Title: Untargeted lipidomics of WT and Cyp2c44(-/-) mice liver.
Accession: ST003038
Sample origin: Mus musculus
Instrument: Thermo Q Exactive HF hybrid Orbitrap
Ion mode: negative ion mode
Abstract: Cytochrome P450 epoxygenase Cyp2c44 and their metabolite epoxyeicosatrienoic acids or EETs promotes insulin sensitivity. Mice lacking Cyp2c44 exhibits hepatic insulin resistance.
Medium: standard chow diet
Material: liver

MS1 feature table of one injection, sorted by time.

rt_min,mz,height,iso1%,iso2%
6.71,525.3811,4.4e5,-,-
6.71,373.1512,4.4e5,-,-
6.71,387.1669,4.3e5,-,-
6.71,477.2353,4.2e5,-,-
6.71,357.1565,4.2e5,-,-
6.71,375.2031,4.1e5,-,-
6.71,293.1794,4.0e5,-,-
6.71,417.1773,4.0e5,-,-
6.71,391.1625,4.0e5,-,-
6.71,429.2136,3.9e5,-,-
6.71,343.1769,3.8e5,-,-
6.71,309.1747,3.8e5,-,-
6.71,371.1718,3.8e5,-,-
6.71,435.1880,3.8e5,-,-
6.71,333.1199,3.8e5,-,-
6.71,313.1665,3.8e5,-,-
6.71,477.3954,3.7e5,-,-
6.71,431.2289,3.7e5,-,-
6.71,667.4430,3.7e5,-,-
6.71,275.1142,3.7e5,-,-
6.71,475.2190,3.7e5,-,-
6.71,331.1768,3.5e5,-,-
6.71,445.2450,3.4e5,-,-
6.71,451.3071,3.4e5,-,-
6.71,391.1989,3.4e5,-,-
6.71,385.1515,3.2e5,-,-
6.71,269.1035,3.0e5,-,-
6.71,447.1883,3.0e5,-,-
6.71,285.1347,3.0e5,-,-
6.71,283.1192,2.9e5,-,-
6.71,217.1084,2.9e5,-,-
6.71,363.1674,2.9e5,-,-
6.71,505.2663,2.9e5,-,-
6.71,345.1199,2.8e5,-,-
6.71,245.0669,2.8e5,-,-
6.71,461.2044,2.8e5,-,-
6.71,269.1762,2.8e5,-,-
6.71,385.1876,2.7e5,-,-
6.71,489.2350,2.7e5,-,-
6.71,319.1406,2.7e5,-,-
6.71,203.0565,2.7e5,-,-
6.71,377.1830,2.7e5,-,-
6.71,275.1504,2.6e5,-,-
6.71,415.2345,2.6e5,-,-
6.71,473.2402,2.6e5,-,-
6.71,463.2202,2.5e5,-,-
6.71,449.2039,2.5e5,-,-
6.71,683.4411,2.5e5,-,-
6.71,285.1712,2.5e5,-,-
6.71,353.2010,2.4e5,-,-
6.71,503.2511,2.3e5,-,-
6.71,753.5528,2.3e5,-,-
6.71,297.1717,2.1e5,-,-
6.71,950.4883,2.1e5,-,-
6.71,297.0992,2.1e5,-,-
6.72,881.4988,8.1e5,61,-
6.72,523.4730,7.4e5,41,-
6.72,455.3389,6.6e5,-,-
6.72,732.4468,6.5e5,-,-
6.72,457.2821,5.5e5,-,-
6.72,371.3175,4.9e5,-,-
6.72,271.1190,4.6e5,-,-
6.72,333.1564,4.0e5,-,-
6.72,499.3640,3.7e5,-,-
6.72,229.0720,3.3e5,-,-
6.72,479.2861,3.2e5,-,-
6.72,419.2297,3.2e5,-,-
6.72,297.1354,3.0e5,-,-
6.72,581.5150,2.7e5,-,-
6.72,489.2708,2.7e5,-,-
6.74,367.1591,1.5e6,26,20
6.74,874.5472,1.4e6,49,-
6.74,667.3886,1.1e6,-,-
6.74,532.3027,6.2e5,-,-
6.74,539.4693,5.5e5,-,-
6.74,462.3339,2.0e5,-,-
6.76,515.3533,1.7e6,-,-
6.76,436.3204,8.7e5,-,-
6.76,490.3311,6.2e5,-,-
6.78,277.1231,6.9e5,-,-
6.78,423.3128,3.1e5,-,-
6.78,221.1187,1.3e5,-,-
6.80,541.3693,1.7e6,-,-
6.80,721.3607,9.4e5,47,-
6.80,477.3051,7.9e5,-,-
6.80,443.2938,3.9e5,-,-
6.80,491.2787,2.2e5,-,-
6.82,459.2890,1.3e6,29,29
6.82,760.4783,7.5e5,-,-
6.82,486.3077,5.4e5,-,-
6.82,518.2978,1.5e5,-,-
6.82,515.3877,1.1e5,-,-
6.84,405.2788,1.1e6,-,-
6.84,500.3967,1.0e6,-,-
6.84,491.4115,7.9e5,37,-
6.84,502.3028,2.6e5,-,-
6.84,239.1293,1.1e5,-,-
6.86,475.2837,5.5e5,32,-
6.86,351.2914,3.0e5,-,-
6.86,469.2587,2.0e5,-,-
6.88,327.2551,1.2e6,-,-
6.88,603.3612,1.1e6,-,-
6.88,752.5136,9.4e5,56,-
6.89,595.4945,1.2e6,41,20
6.89,421.3698,9.1e5,38,-
6.89,521.4579,7.4e5,37,-
6.89,325.2759,5.7e5,-,-
6.89,439.3073,4.5e5,-,-
6.89,931.5201,4.0e5,49,-
6.89,435.3486,3.3e5,-,-
6.89,681.4230,3.0e5,-,-
6.91,775.4568,1.6e6,-,-
6.91,477.3051,1.6e6,-,-
6.91,385.2969,1.2e6,-,-
6.91,451.3800,9.9e5,32,-
6.91,850.5468,9.4e5,59,-
6.91,419.3540,9.1e5,-,-
6.91,555.4635,7.5e5,29,-
6.91,625.5048,7.4e5,43,-
6.91,553.4847,7.0e5,42,-
6.91,914.5418,7.0e5,54,-
6.91,403.1978,6.3e5,-,-
6.91,653.5001,6.3e5,39,-
6.91,569.4793,6.2e5,-,-
6.91,483.4429,5.8e5,-,-
6.91,387.2034,5.7e5,-,-
6.91,351.2551,5.7e5,-,-
6.91,653.5359,5.6e5,-,-
6.91,563.4683,5.6e5,-,-
6.91,512.4411,5.4e5,-,-
6.91,667.5513,5.4e5,-,-
6.91,525.3809,5.0e5,-,-
6.91,639.5218,5.0e5,-,-
6.91,679.5158,4.7e5,49,-
6.91,611.4888,4.6e5,-,-
6.91,393.2656,4.4e5,-,-
6.91,649.5054,4.1e5,-,-
6.91,309.1746,3.8e5,-,-
6.91,447.1875,3.7e5,-,-
6.91,445.2451,3.5e5,-,-
6.91,652.5244,3.4e5,-,-
6.91,213.0177,3.4e5,-,-
6.91,431.2293,3.3e5,-,-
6.91,635.4894,3.2e5,-,-
6.91,683.5457,3.0e5,-,-
6.91,511.3645,3.0e5,-,-
6.91,737.5575,2.9e5,-,-
6.91,357.1927,2.8e5,-,-
6.91,511.3290,2.7e5,-,-
6.91,591.5001,2.6e5,-,-
6.91,593.5149,2.6e5,-,-
6.91,677.5364,2.4e5,-,-
6.91,451.3075,2.3e5,-,-
6.91,385.1514,2.3e5,-,-
6.91,505.2661,2.3e5,-,-
6.91,401.2190,2.3e5,-,-
6.91,550.4571,2.3e5,-,-
6.91,627.5187,2.2e5,-,-
6.91,751.5737,2.2e5,-,-
6.91,415.2342,2.2e5,-,-
6.91,533.2612,2.2e5,-,-
6.91,655.5143,2.1e5,-,-
6.91,619.4943,2.1e5,-,-
6.91,898.5498,2.0e5,-,-
6.91,443.2299,2.0e5,-,-
6.91,735.5792,2.0e5,-,-
6.91,405.2138,2.0e5,-,-
6.91,443.3388,1.9e5,-,-
6.91,441.3236,1.9e5,-,-
6.91,974.5629,1.9e5,-,-
6.93,774.4935,1.3e6,49,-
6.93,372.3125,1.1e6,-,-
6.93,441.3595,2.0e5,-,-
6.93,227.1292,1.9e5,-,-
6.93,361.1876,1.9e5,-,-
6.93,355.1413,1.6e5,-,-
6.95,507.4423,1.7e6,40,-
6.95,834.5507,1.6e6,47,-
6.95,425.4014,1.3e6,36,-
6.95,297.2444,1.3e6,-,-
6.95,397.3330,9.8e5,-,-
6.97,505.4271,9.2e5,39,-
6.97,403.2709,7.0e5,-,-
6.97,395.2811,6.2e5,-,-
6.98,886.5098,1.6e6,47,16
6.98,664.4562,1.6e6,44,-
6.98,319.2649,1.4e6,-,-
6.98,735.3762,1.2e6,39,-
6.98,722.5035,8.2e5,46,-
6.98,679.5516,6.4e5,-,-
6.98,481.3914,4.6e5,-,-
6.98,323.2601,4.6e5,-,-
6.98,635.4523,4.1e5,-,-
6.98,417.1778,4.0e5,-,-
6.98,535.4736,4.0e5,-,-
6.98,461.2402,3.8e5,-,-
6.98,922.5346,3.8e5,-,-
6.98,339.2910,3.1e5,-,-
6.98,365.2703,3.1e5,-,-
6.98,353.1635,2.7e5,-,-
6.98,489.2345,2.6e5,-,-
6.98,275.1504,2.4e5,-,-
6.98,449.2399,2.1e5,-,-
6.98,475.2553,2.0e5,-,-
6.98,225.1136,1.7e5,-,-
7.00,601.3891,1.2e6,-,-
7.00,890.5422,8.1e5,50,-
7.00,934.5383,4.3e5,56,-
7.00,425.2686,4.2e5,-,-
7.00,313.2757,3.2e5,-,-
7.00,473.3639,3.2e5,-,-
7.00,788.5095,2.0e5,-,-
7.00,932.5222,1.9e5,-,-
7.01,450.3360,1.4e6,31,-
7.01,836.5108,8.3e5,48,-
7.01,534.3569,8.1e5,-,-
7.01,882.5520,6.9e5,57,-
7.01,495.3328,5.4e5,-,-
7.01,753.5175,4.4e5,-,-
7.01,946.6031,3.7e5,-,-
7.01,762.4976,2.4e5,-,-
7.01,870.5133,2.4e5,-,-
7.01,705.5678,2.0e5,-,-
7.03,862.5102,1.7e6,52,-
7.03,852.5040,9.6e5,42,-
7.03,535.4376,7.1e5,-,-
7.03,894.5733,3.9e5,-,-
7.03,792.4826,3.5e5,-,-
7.05,447.3332,1.2e6,-,-
7.05,622.4092,1.2e6,-,-
7.05,854.5189,1.1e6,43,-
7.05,664.3811,8.3e5,-,-
7.05,639.4054,7.0e5,-,-
7.05,838.5239,6.3e5,44,-
7.05,229.1083,4.5e5,-,-
7.05,300.9654,4.0e5,-,-
7.05,881.4983,3.3e5,67,-
7.05,837.4715,3.1e5,-,-
7.05,391.1986,3.0e5,-,-
7.05,776.4913,2.8e5,-,-
7.05,846.5146,2.7e5,-,-
7.05,377.1827,2.7e5,-,-
7.05,489.2706,2.7e5,-,-
7.07,282.4251,1.6e6,-,-
7.07,280.0801,1.6e6,-,-
7.07,462.3267,1.3e6,27,-
7.07,488.3418,1.1e6,-,-
7.07,649.4321,6.0e5,-,-
7.07,349.2367,5.9e5,-,-
7.07,662.4215,5.8e5,-,-
7.07,282.2338,5.2e5,-,-
7.07,282.1632,4.3e5,-,-
7.07,477.2347,3.7e5,-,-
7.07,433.3329,2.9e5,-,-
7.07,834.4820,2.7e5,-,-
7.07,417.2868,2.6e5,-,-
7.07,269.2125,2.6e5,-,-
7.07,419.2293,2.3e5,-,-
7.07,399.1666,2.2e5,-,-
7.09,813.4727,1.4e6,51,-
7.09,478.3305,1.2e6,-,-
7.09,802.4886,8.8e5,-,-
7.09,665.4269,6.6e5,42,-
7.09,920.5878,5.0e5,-,-
7.09,468.1826,4.7e5,-,-
7.09,683.4388,3.4e5,-,-
7.09,447.2244,3.3e5,-,-
7.09,681.4226,3.3e5,-,-
7.09,333.1200,2.9e5,-,-
7.09,900.5622,2.5e5,-,-
7.10,299.2598,1.6e6,-,-
7.10,497.4583,1.6e6,33,-
7.10,525.4535,1.6e6,28,-
7.10,511.4373,1.5e6,-,-
7.10,565.4834,1.0e6,36,-
7.10,828.5025,9.8e5,54,-
7.10,311.1695,6.2e5,-,-
7.10,381.3381,5.3e5,-,-
7.10,419.1931,5.3e5,-,-
7.10,433.2087,5.1e5,-,-
7.10,663.4128,4.5e5,-,-
7.10,772.5139,3.8e5,-,-
7.10,497.3492,3.4e5,-,-
7.10,860.4922,3.2e5,-,-
7.10,449.3646,3.1e5,-,-
7.10,554.4509,3.0e5,-,-
7.10,739.5731,3.0e5,-,-
7.10,447.3479,2.9e5,-,-
7.10,367.3218,2.7e5,-,-
7.10,461.2038,2.7e5,-,-
7.10,866.5165,2.7e5,-,-
7.10,449.2032,2.6e5,-,-
7.10,575.4683,2.5e5,-,-
7.10,421.2087,2.4e5,-,-
7.10,341.1611,2.2e5,-,-
7.12,825.4722,1.7e6,-,-
7.12,949.5303,1.3e6,50,24
7.12,623.4144,8.2e5,-,-
7.12,423.3496,4.5e5,-,-
7.14,533.2916,1.5e6,38,-
7.14,858.4787,7.1e5,43,-
7.14,325.1850,6.0e5,-,-
7.14,442.0899,4.3e5,-,-
7.14,873.5147,3.4e5,-,-
7.14,806.5230,2.8e5,-,-
7.14,215.1292,2.2e5,-,-
7.15,734.5041,4.5e5,-,-
7.15,738.4727,2.2e5,-,-
7.15,201.1135,2.1e5,-,-
7.17,231.9319,1.6e6,-,-
7.17,265.1481,1.1e6,-,-
7.17,562.4146,1.0e6,-,-
7.17,619.4211,5.7e5,-,-
7.17,576.3297,4.0e5,-,-
7.17,723.5785,3.9e5,-,-
7.17,275.1140,3.5e5,-,-
7.17,213.1135,3.0e5,-,-
7.17,269.1760,2.9e5,-,-
7.17,297.1352,2.4e5,-,-
7.19,613.3893,1.5e6,-,-
7.19,609.5099,1.5e6,42,20
7.19,534.3572,1.2e6,40,-
7.19,577.4834,1.1e6,37,-
7.19,437.3276,1.1e6,-,-
7.19,810.4936,9.5e5,-,-
7.19,651.5208,8.7e5,-,-
7.19,549.4532,7.5e5,-,-
7.19,649.5413,7.1e5,-,-
7.19,981.5202,6.8e5,54,-
7.19,655.3876,5.5e5,-,-
7.19,876.5648,5.5e5,-,-
7.19,635.4170,5.4e5,-,-
7.19,509.4574,5.0e5,-,-
7.19,633.5104,5.0e5,-,-
7.19,435.3488,4.4e5,-,-
7.19,946.5316,4.4e5,-,-
7.19,693.5676,4.2e5,-,-
7.19,709.5628,4.2e5,-,-
7.19,283.2646,4.0e5,-,-
7.19,293.1797,4.0e5,-,-
7.19,639.5197,3.5e5,-,-
7.19,297.1536,3.3e5,-,-
7.19,707.5836,3.3e5,-,-
7.19,679.5516,3.1e5,-,-
7.19,417.2142,2.9e5,-,-
7.19,229.0720,2.9e5,-,-
7.19,203.0564,2.8e5,-,-
7.19,441.3598,2.8e5,-,-
7.19,663.5206,2.8e5,-,-
7.19,315.1819,2.6e5,-,-
7.19,243.1240,2.5e5,-,-
7.19,247.0826,2.4e5,-,-
7.19,583.4945,2.2e5,-,-
7.19,682.5350,2.2e5,-,-
7.19,385.1514,2.0e5,-,-
7.19,902.5783,2.0e5,-,-
7.19,241.0722,2.0e5,-,-
7.19,654.5395,2.0e5,-,-
7.19,697.4175,1.9e5,-,-
7.19,311.1512,1.9e5,-,-
7.19,225.1135,1.8e5,-,-
7.21,851.4869,1.6e6,62,-
7.21,606.4410,1.5e6,-,-
7.21,812.5095,1.4e6,48,-
7.21,370.2791,1.3e6,25,-
7.21,451.3258,1.2e6,32,-
7.21,820.5145,1.1e6,52,-
7.21,579.4994,1.1e6,39,-
7.21,607.4944,1.1e6,40,-
7.21,816.5406,1.0e6,56,-
7.21,933.5348,1.0e6,-,-
7.21,796.5142,9.9e5,45,-
7.21,830.5206,9.9e5,40,-
7.21,511.3467,8.9e5,-,-
7.21,635.5255,8.1e5,42,-
7.21,565.5202,7.5e5,44,-
7.21,883.5136,7.4e5,-,-
7.21,814.5250,7.4e5,-,-
7.21,838.5249,7.3e5,-,-
7.21,623.5256,7.1e5,38,-
7.21,822.5295,6.5e5,-,-
7.21,621.5103,5.8e5,41,-
7.21,637.5052,5.7e5,49,-
7.21,770.4982,4.8e5,-,-
7.21,651.5565,3.9e5,-,-
7.21,591.4996,3.8e5,-,-
7.21,856.5338,3.7e5,-,-
7.21,695.5467,3.7e5,-,-
7.21,707.5468,3.7e5,-,-
7.21,475.3792,3.6e5,-,-
7.21,597.5091,3.6e5,-,-
7.21,619.5308,3.3e5,-,-
7.21,457.2269,3.1e5,-,-
7.21,677.5724,2.9e5,-,-
7.21,691.5525,2.9e5,-,-
7.21,677.5360,2.9e5,-,-
7.21,217.0720,2.8e5,-,-
7.21,764.4890,2.7e5,-,-
7.21,693.5314,2.7e5,-,-
7.21,725.5953,2.6e5,-,-
